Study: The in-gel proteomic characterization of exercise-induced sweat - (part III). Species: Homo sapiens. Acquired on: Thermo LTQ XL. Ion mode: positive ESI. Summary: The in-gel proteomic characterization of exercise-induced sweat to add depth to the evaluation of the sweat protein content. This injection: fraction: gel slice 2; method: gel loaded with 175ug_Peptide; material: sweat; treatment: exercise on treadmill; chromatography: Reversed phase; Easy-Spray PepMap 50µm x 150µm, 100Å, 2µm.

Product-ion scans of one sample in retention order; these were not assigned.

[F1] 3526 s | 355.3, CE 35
main peaks, above 20% of base peak: 337.3; 319.3; 227.1; 213.1; 241.2; 245.2; 209.2; 255.2; 199.0
other peaks, below 20%: 159.1; 313.2; 267.1; 259.2; 309.2; 273.3; 336.6; 185.2; 295.3; 145.1; 327.2; 223.2; 299.1; 187.1; 133.1; 261.2; 201.0; 263.2; 285.0

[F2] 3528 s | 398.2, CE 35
main peaks, above 20% of base peak: 379.3; 383.1; 380.2; 381.0; 382.2; 315.3; 369.3; 384.2; 292.9; 356.4
other peaks, below 20%: 227.2; 351.0; 313.2; 197.5; 213.2; 314.6; 285.5; 341.2; 352.7; 327.4; 371.1; 324.1; 355.4; 148.8; 311.0; 378.2; 320.9; 351.9

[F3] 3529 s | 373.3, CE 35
main peaks, above 20% of base peak: 355.3
other peaks, below 20%: 337.1; 319.3; 255.2; 345.2; 357.3; 273.2

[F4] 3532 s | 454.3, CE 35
main peaks, above 20% of base peak: 401.2; 355.3; 373.2
other peaks, below 20%: 436.3; 419.1; 337.2; 437.1; 390.6

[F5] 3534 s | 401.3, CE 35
main peaks, above 20% of base peak: 355.2
other peaks, below 20%: 385.0; 383.1; 382.4; 319.3; 337.2; 386.0; 225.0; 247.1; 373.3; 364.8; 365.5; 218.1; 371.4; 357.3; 241.4; 236.1; 370.6; 255.3; 346.3; 356.1; 326.9; 285.4; 260.3; 302.6; 201.2; 193.5

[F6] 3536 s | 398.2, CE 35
main peaks, above 20% of base peak: 380.2; 382.4; 379.3; 315.2; 325.3; 383.4; 380.9; 341.5; 355.2; 214.1; 311.4; 354.4; 166.2
other peaks, below 20%: 307.3; 234.1; 342.8; 351.2; 363.0; 353.0; 361.6; 277.0; 313.2; 340.3; 384.6; 281.3; 371.4; 167.2; 272.4

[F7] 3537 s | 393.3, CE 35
main peaks, above 20% of base peak: 376.5; 375.9
other peaks, below 20%: 374.3; 309.0; 308.4; 255.4; 238.3; 378.2; 365.0; 352.3

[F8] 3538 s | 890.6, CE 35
main peaks, above 20% of base peak: 553.2; 872.6; 421.3; 509.3; 817.8; 405.4; 554.8; 622.0; 465.5; 705.4; 375.2; 800.5; 597.5; 845.1; 598.6; 550.7; 507.1; 620.5; 523.2; 729.6
other peaks, below 20%: 730.5; 286.9; 463.7; 579.3; 779.6; 467.2; 817.1; 641.4

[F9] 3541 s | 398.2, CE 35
main peaks, above 20% of base peak: 383.3; 382.2; 380.1; 379.4; 380.8; 315.3; 314.2
other peaks, below 20%: 363.2; 354.0; 361.5; 255.0; 210.0; 369.1; 285.6; 239.3; 242.6; 295.1; 247.0; 227.1; 193.3; 338.4; 341.1; 275.1; 312.1; 309.2; 241.3; 186.6; 327.3

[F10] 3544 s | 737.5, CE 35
main peaks, above 20% of base peak: 447.4; 679.7; 681.0; 719.6; 563.6; 429.6; 564.3; 387.5; 717.6; 326.8; 718.9; 441.3; 600.8; 448.5; 720.4; 505.3; 454.9; 389.3; 270.8; 737.6; 661.5
other peaks, below 20%: 617.8; 636.2; 504.4; 601.5; 246.8; 487.2; 506.4

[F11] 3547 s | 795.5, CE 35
main peaks, above 20% of base peak: 737.6; 563.5; 621.5; 738.6; 679.6; 661.4; 505.4; 603.8; 389.4; 795.5; 545.5; 677.7; 564.6; 680.7; 561.4; 719.2; 447.5
other peaks, below 20%: 487.3; 777.2; 737.0; 719.9; 619.7; 604.7; 539.7; 562.7; 622.6; 620.5; 488.2

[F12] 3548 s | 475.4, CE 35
main peaks, above 20% of base peak: 376.3
other peaks, below 20%: 457.2; 458.3; 419.2; 456.5; 473.4; 455.0; 475.2; 278.3; 263.4; 302.2; 400.7; 433.3; 392.8

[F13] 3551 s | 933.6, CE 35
main peaks, above 20% of base peak: 683.4; 595.3; 861.5; 507.3; 699.5; 611.4; 655.4; 727.5; 419.3; 639.4; 463.4; 821.6; 551.4; 862.6; 596.4; 523.4
other peaks, below 20%: 479.4; 684.4; 567.4; 656.4; 700.5; 375.1; 331.2; 822.6; 491.4; 875.5; 287.0; 728.6

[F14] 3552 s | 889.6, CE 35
main peaks, above 20% of base peak: 639.6; 551.3; 817.6; 655.4; 523.3; 463.4; 331.3; 567.4; 552.4; 656.4; 375.2; 611.5; 777.3; 479.4; 683.4; 640.6; 818.5
other peaks, below 20%: 419.3; 595.6; 464.6; 684.3; 778.6; 435.3; 403.4; 315.2; 507.4; 612.6; 391.4

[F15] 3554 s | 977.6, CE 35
main peaks, above 20% of base peak: 727.3; 595.6; 699.5; 551.4; 959.7; 391.1; 794.8; 905.3; 639.6; 700.6; 454.9
other peaks, below 20%: 507.8; 743.4; 422.3

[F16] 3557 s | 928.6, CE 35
main peaks, above 20% of base peak: 910.6; 737.5; 893.1; 727.8; 909.7; 759.5; 717.8
other peaks, below 20%: 838.1; 884.8; 824.0; 838.8; 913.2; 590.1; 688.4; 805.1; 721.5

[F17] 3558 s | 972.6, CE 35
main peaks, above 20% of base peak: 954.8; 890.3; 797.1

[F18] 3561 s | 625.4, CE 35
main peaks, above 20% of base peak: 513.4; 375.3; 287.2; 553.3; 391.3; 419.3; 271.3; 554.4; 514.3; 376.3
other peaks, below 20%: 315.2; 359.1; 347.3; 199.3; 243.0; 303.3; 215.0; 606.9; 213.1; 331.4; 392.1; 259.1; 257.1; 198.7; 227.2; 588.7; 607.9; 362.2

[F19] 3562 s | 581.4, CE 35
main peaks, above 20% of base peak: 469.3; 331.3; 243.1; 271.3
other peaks, below 20%: 315.3; 347.4; 509.3; 375.4; 470.2; 332.2; 287.3; 199.0; 303.0; 510.3; 257.2; 215.1; 562.8; 227.1; 244.5; 288.4; 273.2; 270.6; 423.2; 406.6; 171.2; 359.2; 376.2; 200.0

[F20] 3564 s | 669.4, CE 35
main peaks, above 20% of base peak: 419.2; 557.4; 331.3; 435.3; 597.5; 287.2; 463.2; 558.5; 271.2; 391.3
other peaks, below 20%: 315.1; 243.1; 598.5; 420.5; 650.7; 199.1; 215.3; 347.3; 651.3; 359.3; 257.3; 375.3; 272.8; 537.7; 436.9; 316.3; 464.4; 607.3

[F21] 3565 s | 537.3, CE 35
main peaks, above 20% of base peak: 425.3; 287.2
other peaks, below 20%: 303.2; 271.2; 465.2; 199.0; 519.4; 214.9; 288.2; 466.5; 266.3; 426.3; 379.5; 216.1; 518.5; 258.9; 306.1; 243.2; 479.6; 493.9; 226.9; 280.4; 217.3; 173.3; 229.3; 259.8; 171.0; 422.1

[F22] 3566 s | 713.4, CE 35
main peaks, above 20% of base peak: 463.3; 601.5; 479.4; 375.3; 641.4; 287.1; 271.3; 435.4
other peaks, below 20%: 391.3; 642.2; 259.0; 359.3; 331.3; 507.4; 243.1; 602.4; 420.2; 315.3; 695.3; 317.3; 347.2; 392.3; 257.1; 419.2; 694.3; 376.4; 273.2; 436.4

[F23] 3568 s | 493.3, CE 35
main peaks, above 20% of base peak: 381.2; 475.6; 461.9; 243.2; 474.4; 451.3
other peaks, below 20%: 182.9; 450.6; 287.1; 382.4; 457.4; 365.3; 229.8; 476.6; 259.1; 213.5; 400.8; 322.4; 305.4; 478.4; 320.0; 403.5; 277.1; 376.6; 324.3; 249.4; 421.7; 449.6

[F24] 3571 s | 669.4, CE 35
main peaks, above 20% of base peak: 419.4; 331.2; 597.5; 557.4; 435.2; 287.3; 315.3; 375.2; 463.2; 243.2
other peaks, below 20%: 271.3; 420.4; 651.1; 199.1; 332.3; 347.3; 259.0; 598.5; 558.4; 553.5; 273.3; 303.2; 257.2; 213.1; 316.3; 436.2; 391.4; 359.4

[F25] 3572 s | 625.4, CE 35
main peaks, above 20% of base peak: 513.3; 375.2; 391.2; 287.2; 553.3; 271.2; 419.3; 347.3; 315.2; 331.3
other peaks, below 20%: 242.9; 199.2; 607.4; 514.1; 359.4; 257.2; 273.0; 554.7; 582.8; 215.0; 303.2; 288.4; 376.2; 200.0; 259.1; 405.7; 449.2; 465.3

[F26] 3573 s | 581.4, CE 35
main peaks, above 20% of base peak: 469.2; 243.0; 331.3; 347.2; 509.2; 199.3; 470.3; 273.1; 271.4; 214.8; 270.7
other peaks, below 20%: 315.2; 287.3; 405.3; 348.3; 257.5; 510.3; 375.5; 562.5; 258.8; 213.2; 426.6; 297.4; 274.0; 332.2; 463.6; 244.1; 499.1

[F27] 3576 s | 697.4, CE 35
main peaks, above 20% of base peak: 651.6; 311.4; 403.4; 678.8; 639.4; 421.5; 463.2; 652.5; 640.4; 331.3; 459.5; 453.6; 315.4; 535.3; 609.4; 212.4; 445.4
other peaks, below 20%: 448.5; 361.0; 464.4; 681.4; 442.8; 301.0; 502.8; 590.0; 491.2; 585.4; 608.4

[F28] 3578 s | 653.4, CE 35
main peaks, above 20% of base peak: 541.4; 634.7; 635.7; 607.5; 271.4; 315.2; 403.0; 316.2; 608.3; 595.2; 590.5; 514.5; 356.6; 451.0; 381.3
other peaks, below 20%: 344.3; 592.7; 481.6; 447.2; 520.5; 581.3; 637.6; 243.2; 610.6; 591.6; 565.6; 261.1; 353.5

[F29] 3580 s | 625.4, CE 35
main peaks, above 20% of base peak: 375.3; 513.4; 287.2; 553.5; 391.2; 419.3; 271.2; 303.2; 347.3; 376.4; 514.5
other peaks, below 20%: 315.4; 331.3; 606.6; 580.2; 199.1; 213.2; 257.0; 554.4; 301.1; 215.1; 538.5; 185.2; 392.5; 229.3; 596.2; 379.4; 405.2

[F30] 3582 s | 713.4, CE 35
main peaks, above 20% of base peak: 463.3; 641.6; 601.5; 375.2; 271.1; 331.2; 507.0; 287.2; 600.9; 435.3; 419.5
other peaks, below 20%: 359.3; 301.3; 464.4; 669.5; 694.7; 479.3; 303.2; 314.9; 392.3; 492.0; 347.3; 258.3; 642.7; 686.6; 360.3; 421.5; 494.6
